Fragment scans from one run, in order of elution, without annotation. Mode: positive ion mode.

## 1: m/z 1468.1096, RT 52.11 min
(124.9996, 7)
(184.0733, 100)
(185.0770, 20)
(186.0776, 11)
(192.1210, 1)
(257.0936, 1)
(270.0284, 1)
(364.7458, 1)
(395.9376, 1)
(414.9344, 1)
(452.9140, 1)
(478.2251, 1)
(508.9991, 1)
(554.8188, 1)
(666.9070, 1)
(686.6140, 1)
(734.5593, 3)
(752.0459, 1)
(938.5742, 1)
(1042.1699, 1)
(1081.4556, 1)

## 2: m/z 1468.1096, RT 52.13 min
(732.6033, 26)
(733.5938, 75)
(734.6081, 100)
(735.6090, 66)
(736.5676, 26)
(746.5962, 6)
(747.6038, 10)
(748.6285, 15)
(749.6132, 11)
(750.6163, 4)
(819.8882, 1)
(915.7334, 2)
(916.6448, 3)
(917.6832, 6)
(918.6655, 5)
(919.7407, 1)
(1285.1492, 1)
(1408.2101, 2)
(1409.0977, 8)

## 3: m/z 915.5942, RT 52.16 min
(104.1069, 4)
(109.1017, 2)
(145.1008, 2)
(184.0733, 100)
(185.1316, 2)
(201.1646, 2)
(203.1790, 3)
(215.1781, 2)
(217.1959, 5)
(297.2572, 9)
(315.2682, 21)
(317.0637, 3)
(333.2756, 3)
(341.3053, 27)
(371.2946, 34)
(389.3049, 4)
(607.8077, 2)
(655.5653, 23)
(732.3972, 2)
(732.5529, 5)
(771.8802, 2)
(806.6562, 2)

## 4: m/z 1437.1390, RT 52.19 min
(703.5936, 2)
(704.9587, 6)
(705.6712, 59)
(719.6934, 4)
(732.5983, 100)
(733.6710, 4)
(746.6630, 8)
(835.7319, 2)
(856.6953, 1)
(888.7202, 2)
(915.6390, 94)
(916.5692, 5)
(1378.0396, 2)

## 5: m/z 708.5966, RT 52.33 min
(104.1064, 1)
(124.9997, 7)
(184.0733, 100)
(185.0768, 33)
(186.0776, 22)
(187.0814, 1)

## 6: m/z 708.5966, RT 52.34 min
(184.0326, 100)
(184.9979, 34)
(186.0261, 21)
(187.1187, 2)
(689.7614, 2)
(690.6940, 5)

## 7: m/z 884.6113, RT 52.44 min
(184.1111, 72)
(184.9933, 40)
(249.1564, 19)
(413.5093, 23)
(480.4471, 35)
(504.4193, 26)
(624.0178, 27)
(640.6929, 30)
(648.4449, 23)
(673.7039, 23)
(684.7026, 33)
(701.8865, 42)
(705.6912, 18)
(732.6966, 52)
(741.5348, 30)
(765.6370, 38)
(812.4709, 19)
(824.7578, 48)
(830.7729, 31)
(848.6635, 40)
(866.8528, 100)
(867.7473, 46)

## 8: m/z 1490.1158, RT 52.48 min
(732.6345, 91)
(733.4156, 3)
(746.6949, 14)
(758.6244, 100)
(759.2449, 2)
(772.7031, 14)
(817.7584, 1)
(915.7390, 5)
(941.7446, 5)
(1431.1007, 6)

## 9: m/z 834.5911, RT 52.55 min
(183.9877, 100)
(184.9756, 27)
(185.9838, 10)
(227.2831, 1)
(355.0690, 3)
(356.0968, 1)
(357.1821, 2)
(523.4464, 1)
(552.4963, 1)
(569.3793, 1)
(627.6323, 2)
(649.5715, 12)
(747.5950, 2)
(816.6218, 1)

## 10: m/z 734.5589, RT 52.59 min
(184.0248, 100)
(185.0247, 26)
(186.0363, 14)
(497.4953, 1)

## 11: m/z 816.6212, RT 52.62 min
(184.0783, 29)
(341.3711, 2)
(488.4141, 1)
(605.6698, 34)
(617.6704, 3)
(629.6003, 18)
(630.6832, 22)
(631.6512, 100)
(633.4896, 3)
(675.7098, 7)
(717.8105, 1)
(718.7184, 9)
(719.4379, 1)
(757.4652, 18)
(758.7418, 25)
(780.9384, 1)
(798.8341, 5)
(799.8154, 7)

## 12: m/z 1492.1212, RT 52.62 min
(91.1193, 1)
(98.9840, 3)
(104.1070, 2)
(124.9997, 12)
(184.0733, 100)
(185.0769, 12)
(186.0766, 2)
(191.1765, 1)
(348.8658, 1)
(533.7054, 1)
(579.2466, 1)
(634.7041, 1)
(700.8361, 1)
(802.2448, 1)
(876.6971, 1)
(1158.7401, 1)
(1427.9302, 1)

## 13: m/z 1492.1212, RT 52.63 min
(732.6462, 74)
(733.6503, 94)
(734.6346, 34)
(746.6356, 9)
(747.6702, 15)
(748.7019, 4)
(758.6357, 77)
(759.6705, 100)
(760.6656, 42)
(772.6693, 10)
(773.6746, 16)
(774.7450, 6)
(843.8488, 2)
(844.8259, 1)
(915.7671, 4)
(916.7246, 6)
(917.8511, 4)
(941.7290, 3)
(942.7245, 6)
(943.7357, 3)
(1432.1754, 4)
(1433.1334, 10)

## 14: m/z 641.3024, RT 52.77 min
(249.2252, 4)
(267.2367, 74)
(340.0428, 32)
(621.8332, 2)
(622.4741, 4)
(623.7128, 31)
(624.3531, 100)

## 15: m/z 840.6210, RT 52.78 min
(184.1014, 1)
(629.6676, 3)
(641.6635, 3)
(653.6798, 7)
(654.6394, 12)
(655.6340, 100)
(656.5893, 1)
(699.6693, 8)
(742.7216, 2)
(780.5374, 1)
(781.6807, 1)
(782.6122, 40)
(822.8359, 2)

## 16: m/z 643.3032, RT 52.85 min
(95.0853, 100)
(123.1160, 60)
(163.9590, 31)
(176.1218, 30)
(191.1796, 37)
(267.2684, 78)
(341.9975, 66)
(383.2812, 30)
(423.3248, 32)
(503.0484, 31)
(503.3250, 33)
(593.1527, 29)
(597.2161, 32)
(598.6531, 36)

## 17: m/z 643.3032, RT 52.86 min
(159.1021, 2)
(180.1454, 1)
(195.1544, 1)
(249.2191, 3)
(267.2556, 35)
(268.2473, 12)
(269.2104, 11)
(285.2513, 2)
(340.0996, 6)
(341.2797, 8)
(342.0260, 14)
(359.3861, 5)
(375.9968, 2)
(623.6847, 2)
(625.1593, 13)
(626.2432, 100)

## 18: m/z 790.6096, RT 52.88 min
(183.9640, 46)
(184.7767, 1)
(309.2441, 2)
(506.5217, 1)
(524.4050, 4)
(526.4203, 1)
(591.5657, 21)
(603.5527, 2)
(604.7011, 4)
(605.5724, 94)
(649.5457, 19)
(662.1086, 2)
(692.5219, 9)
(730.5831, 8)
(731.6620, 8)
(732.5825, 100)
(733.4021, 1)
(772.6482, 1)

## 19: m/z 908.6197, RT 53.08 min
(287.0090, 17)
(360.3102, 5)
(364.3073, 19)
(429.1779, 8)
(431.3109, 10)
(526.5024, 22)
(579.5120, 7)
(581.6659, 6)
(605.4431, 6)
(627.6744, 6)
(649.6208, 6)
(651.2707, 6)
(652.4317, 18)
(653.2847, 6)
(704.8026, 8)
(720.9631, 8)
(722.5785, 100)
(723.7542, 8)
(848.7073, 37)
(849.6500, 7)
(890.7772, 17)
(891.6792, 11)

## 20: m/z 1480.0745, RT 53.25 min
(720.5830, 52)
(721.6106, 81)
(722.6848, 47)
(733.7635, 4)
(734.6686, 8)
(735.7471, 15)
(736.8094, 8)
(747.7260, 3)
(758.6439, 48)
(759.6588, 100)
(760.6694, 60)
(772.7259, 8)
(773.7268, 10)
(774.7596, 8)
(806.7150, 2)
(904.7500, 5)
(905.7482, 2)
(941.9272, 2)
(942.8950, 3)
(943.6785, 6)
(1420.1985, 3)
(1421.2108, 10)

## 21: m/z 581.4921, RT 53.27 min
(135.0266, 6)
(157.0020, 4)
(171.0580, 5)
(172.9999, 6)
(185.0915, 5)
(199.0622, 6)
(201.1481, 6)
(213.1104, 6)
(261.1737, 4)
(265.1837, 6)
(267.1241, 12)
(277.2420, 5)
(279.1874, 100)
(283.1448, 10)
(285.2177, 5)
(419.4384, 6)
(469.4941, 5)
(489.4375, 11)
(523.4819, 4)
(545.6107, 5)
(563.4356, 30)
(564.4470, 9)

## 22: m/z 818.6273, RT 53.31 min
(184.0862, 46)
(208.2228, 5)
(479.0698, 4)
(528.3360, 5)
(605.7413, 23)
(606.7201, 25)
(607.7156, 55)
(611.7031, 6)
(631.7403, 8)
(632.7806, 9)
(633.7166, 100)
(635.4949, 7)
(649.7094, 40)
(677.8174, 16)
(720.6733, 42)
(731.7083, 4)
(759.5751, 88)
(760.7844, 41)
(780.8336, 11)
(800.7875, 15)
(801.7020, 5)
(810.1021, 6)

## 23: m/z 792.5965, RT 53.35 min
(183.9942, 29)
(605.6214, 5)
(606.6500, 8)
(607.6398, 38)
(649.6682, 10)
(650.6452, 35)
(651.5841, 100)

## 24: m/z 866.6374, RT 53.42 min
(183.9995, 6)
(184.9168, 2)
(462.3906, 2)
(502.5722, 2)
(543.5660, 2)
(656.6473, 15)
(668.8458, 4)
(682.7656, 29)
(683.5696, 2)
(684.4969, 10)
(700.8642, 2)
(726.7673, 2)
(748.5416, 2)
(779.6572, 3)
(781.7402, 3)
(782.8004, 2)
(807.5325, 6)
(808.5879, 16)
(809.7284, 100)
(849.7111, 12)
(850.6021, 4)
(858.5217, 4)

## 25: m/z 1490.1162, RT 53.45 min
(732.6206, 97)
(733.6283, 72)
(746.6429, 15)
(747.6598, 9)
(758.6479, 100)
(759.6401, 82)
(772.6480, 13)
(773.6443, 12)
(817.7375, 2)
(844.8030, 1)
(915.6396, 4)
(916.6907, 4)
(941.7463, 6)
(942.6953, 5)
(1431.1718, 2)
(1432.0754, 9)

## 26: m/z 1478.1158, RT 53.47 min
(719.7340, 2)
(720.6635, 84)
(732.7349, 1)
(734.6647, 14)
(746.6052, 2)
(758.6359, 100)
(759.4584, 1)
(772.6544, 14)
(805.7367, 1)
(903.7886, 5)
(941.7885, 5)
(1419.2008, 5)

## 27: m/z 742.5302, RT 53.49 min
(183.9968, 6)
(559.5784, 4)
(599.6606, 9)
(600.6708, 15)
(601.5970, 100)
(683.5411, 28)

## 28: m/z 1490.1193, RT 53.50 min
(706.6564, 1)
(732.5814, 98)
(746.6160, 16)
(758.5781, 100)
(759.2356, 3)
(772.6134, 16)
(784.7180, 2)
(817.7196, 1)
(843.7527, 1)
(915.6818, 6)
(941.6842, 6)
(1431.0535, 7)

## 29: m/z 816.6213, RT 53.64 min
(95.0848, 4)
(121.1019, 4)
(131.9500, 3)
(144.1602, 3)
(184.0731, 100)
(190.1162, 4)
(209.8533, 5)
(211.9879, 4)
(254.8743, 3)
(461.1168, 4)
(461.9441, 4)
(546.2055, 4)
(568.7364, 4)
(605.5507, 22)
(624.3145, 4)
(630.9254, 3)
(631.5630, 24)
(633.5078, 5)
(657.1177, 4)
(718.4871, 12)

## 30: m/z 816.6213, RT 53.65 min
(184.0924, 3)
(605.6384, 29)
(617.6971, 3)
(629.6779, 5)
(630.6332, 6)
(631.6384, 100)
(675.5305, 19)
(718.5423, 8)
(756.6819, 3)
(757.5526, 9)
(758.7227, 12)
(798.8367, 2)
(799.8280, 3)

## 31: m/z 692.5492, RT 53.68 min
(183.9586, 100)
(184.9821, 27)
(185.9749, 9)
(450.2945, 2)
(451.2998, 4)
(452.4058, 2)
(481.4232, 1)
(551.5522, 1)

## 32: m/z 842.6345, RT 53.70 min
(183.9841, 17)
(464.4739, 1)
(575.4060, 1)
(631.6729, 5)
(643.5848, 2)
(655.6500, 10)
(656.7492, 14)
(657.6528, 100)
(659.5860, 2)
(744.7014, 2)
(782.6624, 2)
(783.6284, 10)
(784.6797, 22)
(824.7762, 3)
(825.7623, 1)

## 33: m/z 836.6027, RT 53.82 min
(183.9548, 57)
(184.9288, 15)
(186.0175, 4)
(207.9673, 1)
(261.9849, 1)
(629.5976, 1)
(651.5691, 100)
(738.5885, 1)
(749.5722, 4)
(754.5413, 5)
(818.6456, 1)

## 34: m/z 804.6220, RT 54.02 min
(95.0854, 2)
(97.1007, 1)
(102.0548, 6)
(109.1012, 2)
(121.1015, 1)
(124.9996, 1)
(135.1171, 2)
(146.9818, 7)
(184.0735, 46)
(198.0898, 1)
(265.2529, 5)
(267.2677, 2)
(339.2896, 4)
(341.3051, 2)
(366.3009, 2)
(457.2029, 2)
(599.5058, 4)
(605.5505, 100)
(621.4857, 31)
(649.5195, 23)
(744.4992, 2)
(745.4794, 12)

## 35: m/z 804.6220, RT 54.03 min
(183.9853, 1)
(605.5900, 100)
(621.5081, 2)
(649.5408, 19)
(744.5775, 1)
(745.5446, 14)
(746.5964, 20)
(761.3958, 2)

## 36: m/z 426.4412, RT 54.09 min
(166.1735, 10)
(171.0839, 7)
(207.2503, 8)
(259.2703, 21)
(285.1088, 7)
(309.3489, 7)
(324.7099, 18)
(329.3422, 10)
(351.2930, 11)
(354.2703, 13)
(366.2892, 15)
(367.3557, 27)
(368.3382, 9)
(369.3947, 7)
(370.3358, 10)
(373.3627, 7)
(384.3915, 11)
(390.3679, 17)
(398.3921, 7)
(408.4821, 100)
(409.3681, 99)
(410.2083, 24)

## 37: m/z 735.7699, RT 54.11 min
(184.0804, 1)
(350.2785, 24)
(361.3196, 7)
(364.3426, 1)
(369.4257, 100)
(376.2772, 30)
(378.3203, 2)
(387.3218, 11)
(595.6454, 2)
(718.5840, 8)

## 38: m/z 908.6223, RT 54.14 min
(286.9811, 18)
(308.1916, 21)
(341.3040, 12)
(404.4540, 9)
(429.2396, 23)
(462.2983, 11)
(502.4861, 19)
(504.4544, 18)
(628.3236, 14)
(649.6450, 31)
(722.6493, 33)
(736.1219, 9)
(742.4526, 9)
(768.7043, 12)
(785.6393, 10)
(787.5592, 20)
(821.6883, 18)
(848.5815, 100)
(849.2961, 11)
(890.9456, 30)
(891.8052, 15)
(900.3721, 10)

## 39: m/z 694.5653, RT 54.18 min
(124.9997, 3)
(184.0733, 100)
(185.0769, 26)
(186.0777, 12)
(694.5677, 1)

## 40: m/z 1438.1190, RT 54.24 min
(690.6241, 9)
(691.7783, 11)
(692.6205, 100)
(705.6858, 2)
(706.6261, 10)
(716.6443, 1)
(746.6239, 79)
(747.6322, 10)
(748.6312, 3)
(760.6323, 15)
(761.7350, 2)
(831.6591, 1)
(870.6862, 1)
(875.1709, 1)
(875.8475, 3)
(929.6505, 12)
(930.7269, 1)
(1378.1339, 1)
(1379.1719, 6)

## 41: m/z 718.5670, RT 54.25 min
(124.9996, 1)
(184.0733, 100)
(185.0769, 18)
(186.0776, 5)
(718.5708, 8)

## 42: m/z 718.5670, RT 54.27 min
(183.9830, 100)
(184.9791, 19)
(185.9878, 5)
(476.3873, 2)
(477.3702, 4)
(478.4426, 2)
(481.3982, 1)
(575.6719, 2)
(576.5983, 3)
(577.5970, 14)
(658.5506, 2)

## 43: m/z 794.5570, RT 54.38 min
(95.0854, 1)
(98.9841, 1)
(104.1069, 1)
(124.9997, 6)
(146.9818, 21)
(184.0733, 100)
(185.0769, 17)
(186.0777, 4)
(589.5186, 6)
(611.5002, 5)

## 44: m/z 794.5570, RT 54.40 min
(183.9992, 19)
(185.0072, 3)
(611.5566, 5)
(651.6228, 8)
(652.6594, 22)
(653.5870, 100)
(735.5093, 26)

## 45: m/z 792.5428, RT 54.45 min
(184.0140, 18)
(605.6176, 1)
(606.6470, 3)
(607.6650, 11)
(651.6345, 100)

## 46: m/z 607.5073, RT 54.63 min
(135.1079, 3)
(171.0972, 3)
(173.0829, 3)
(199.1390, 3)
(211.1016, 3)
(223.1310, 3)
(225.1680, 3)
(239.1414, 3)
(249.0916, 3)
(261.2253, 5)
(265.2155, 4)
(266.2599, 6)
(267.1969, 7)
(277.2140, 6)
(279.2255, 100)
(291.1013, 4)
(309.2282, 7)
(311.2727, 3)
(495.4302, 3)
(533.3635, 3)
(551.3572, 27)
(589.5082, 17)

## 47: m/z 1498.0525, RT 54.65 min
(690.6615, 5)
(705.5969, 4)
(706.5707, 11)
(714.7134, 8)
(716.7272, 19)
(718.6899, 5)
(730.7681, 7)
(731.8231, 5)
(732.6322, 52)
(740.6994, 5)
(748.6210, 5)
(749.6303, 20)
(750.5613, 6)
(766.6131, 100)
(780.7069, 11)
(782.7664, 19)
(792.7928, 23)
(796.8503, 10)
(806.7832, 6)
(808.8613, 8)
(949.7843, 5)
(965.6611, 7)

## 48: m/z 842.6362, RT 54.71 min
(137.0561, 5)
(184.0733, 100)
(196.9383, 6)
(201.0700, 5)
(231.1796, 5)
(330.3972, 6)
(351.1830, 5)
(511.4406, 6)
(522.8311, 6)
(549.0336, 5)
(611.0367, 6)
(657.5784, 15)
(659.5172, 11)
(784.8028, 7)
(837.8647, 8)
(842.6470, 9)

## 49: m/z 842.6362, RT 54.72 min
(184.0875, 4)
(462.4926, 1)
(464.5129, 4)
(631.7395, 4)
(643.6870, 11)
(655.6378, 13)
(656.6764, 16)
(657.6685, 100)
(658.5805, 2)
(659.7907, 3)
(701.5826, 4)
(719.6739, 1)
(741.6927, 1)
(744.5245, 2)
(782.6845, 7)
(783.6297, 49)
(784.7704, 32)
(824.6280, 6)

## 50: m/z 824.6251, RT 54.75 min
(184.1073, 25)
(185.0585, 5)
(186.0451, 3)
(389.4265, 5)
(613.6227, 3)
(625.5857, 31)
(627.7521, 4)
(639.6269, 100)
(640.2771, 2)
(641.4246, 3)
(683.4759, 5)
(684.3959, 3)
(737.5906, 3)
(742.5886, 10)
(748.3994, 4)
(764.8172, 6)
(765.5781, 18)
(766.6147, 45)
(788.8923, 3)
(792.7621, 3)
(806.7227, 10)
(807.7091, 2)

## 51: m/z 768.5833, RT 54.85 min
(183.9726, 100)
(184.9696, 21)
(185.9609, 6)
(481.4665, 2)
(526.3662, 3)
(527.3725, 8)
(528.3839, 3)
(585.5351, 5)
(625.5762, 1)
(626.5972, 2)
(627.5823, 13)
(670.6000, 2)
(709.5196, 31)

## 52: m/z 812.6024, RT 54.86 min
(183.9856, 100)
(185.0012, 16)
(185.9845, 6)
(207.9324, 12)
(341.3127, 1)
(393.2809, 1)
(524.4629, 1)
(528.5250, 1)
(605.6268, 7)
(627.5928, 92)
(689.6285, 6)
(714.6448, 6)
(715.6892, 1)
(725.6732, 10)
(752.9246, 2)
(753.6436, 7)
(794.3051, 2)

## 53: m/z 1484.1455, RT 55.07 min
(692.5250, 6)
(716.5612, 13)
(717.7037, 4)
(718.6134, 100)
(730.6592, 2)
(732.6503, 10)
(742.6072, 26)
(748.8636, 2)
(756.6752, 4)
(766.5918, 75)
(767.6821, 3)
(768.6252, 25)
(780.6912, 12)
(782.7621, 1)
(792.5778, 10)
(803.6179, 2)
(806.6890, 2)
(899.6868, 2)
(901.6533, 3)
(949.7795, 11)
(1125.3992, 2)
(1425.0369, 7)

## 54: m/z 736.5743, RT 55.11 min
(124.9999, 3)
(184.0736, 100)
(185.0771, 25)
(186.0779, 10)

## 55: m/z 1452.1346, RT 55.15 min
(692.6458, 3)
(716.6723, 4)
(717.8165, 8)
(718.6757, 100)
(719.7031, 1)
(732.6997, 11)
(734.6534, 66)
(735.6736, 5)
(748.6340, 14)
(760.7255, 2)
(803.7369, 1)
(858.6190, 1)
(901.6919, 4)
(917.6830, 9)
(1393.1521, 5)

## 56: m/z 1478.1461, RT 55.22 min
(716.6660, 3)
(717.7531, 5)
(718.6824, 100)
(732.7033, 12)
(734.6856, 22)
(735.6771, 6)
(736.7796, 2)
(742.7150, 5)
(743.7242, 6)
(744.6767, 29)
(748.6594, 4)
(758.7896, 3)
(760.6996, 69)
(761.7537, 4)
(762.7878, 1)
(774.7162, 17)
(845.7108, 1)
(901.8007, 4)
(917.7080, 3)
(927.7676, 1)
(943.6958, 10)
(1419.2103, 7)

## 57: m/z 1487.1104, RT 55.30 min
(693.8441, 10)
(697.6668, 11)
(716.4980, 4)
(718.7092, 91)
(719.7480, 100)
(732.8390, 17)
(743.6143, 34)
(744.6462, 70)
(745.6018, 42)
(757.6849, 4)
(760.7323, 19)
(768.6454, 93)
(769.4788, 47)
(794.5944, 5)
(795.7753, 21)
(901.7051, 4)
(902.7225, 6)
(903.8822, 4)
(926.8772, 5)
(952.7675, 13)

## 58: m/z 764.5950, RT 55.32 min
(104.1069, 1)
(124.9999, 4)
(127.0041, 1)
(184.0735, 100)
(185.0770, 42)
(186.0778, 44)
(187.0812, 10)
(188.0820, 2)

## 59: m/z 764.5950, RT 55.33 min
(184.0371, 100)
(185.0109, 50)
(186.0157, 44)
(187.0291, 10)
(188.0768, 2)
(499.5057, 1)
(705.6044, 10)

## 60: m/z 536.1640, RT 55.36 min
(147.0657, 15)
(149.0449, 45)
(167.0555, 5)
(207.0315, 1)
(221.0844, 13)
(223.0637, 11)
(225.0431, 3)
(239.0953, 4)
(281.0512, 100)
(283.0297, 1)
(297.0823, 1)
(299.0618, 65)
(326.9659, 12)
(341.0178, 15)
(344.9767, 16)
(355.0707, 3)
(359.0289, 11)
(415.0370, 49)
(503.1071, 3)

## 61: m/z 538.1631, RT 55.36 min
(147.0656, 26)
(149.0449, 76)
(150.0440, 10)
(151.0415, 22)
(167.0554, 9)
(221.0844, 16)
(223.0656, 15)
(281.0513, 94)
(282.0517, 44)
(283.0485, 100)
(299.0618, 64)
(300.0623, 25)
(301.0590, 74)
(328.9634, 16)
(341.0182, 9)
(343.0154, 21)
(344.9756, 9)
(346.9742, 22)
(361.0262, 15)
(415.0367, 10)
(416.0370, 15)
(417.0352, 89)

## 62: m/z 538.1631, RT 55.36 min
(281.0200, 7)
(282.0341, 4)
(283.0045, 11)
(299.0233, 2)
(301.0051, 2)
(504.2753, 3)
(505.1203, 39)
(520.5455, 9)
(521.1566, 100)

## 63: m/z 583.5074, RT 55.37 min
(135.0389, 5)
(149.1252, 4)
(185.1562, 4)
(187.1525, 5)
(199.1282, 5)
(201.1658, 5)
(203.1126, 10)
(261.3118, 4)
(267.1336, 10)
(269.1599, 18)
(271.2374, 6)
(277.2656, 7)
(279.2186, 100)
(285.1817, 14)
(287.2724, 6)
(381.4236, 4)
(393.4586, 3)
(425.5035, 7)
(481.5040, 4)
(509.5793, 9)
(547.5911, 4)
(565.5459, 33)

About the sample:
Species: Homo sapiens
Mass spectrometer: LTQ Orbitrap Velos
Treatment: MERS-CoV expressing RFP infection
Material: Calu-3 2B4 cells
Time: 0 hours
Method: lipidomics, positive mode
Dataset: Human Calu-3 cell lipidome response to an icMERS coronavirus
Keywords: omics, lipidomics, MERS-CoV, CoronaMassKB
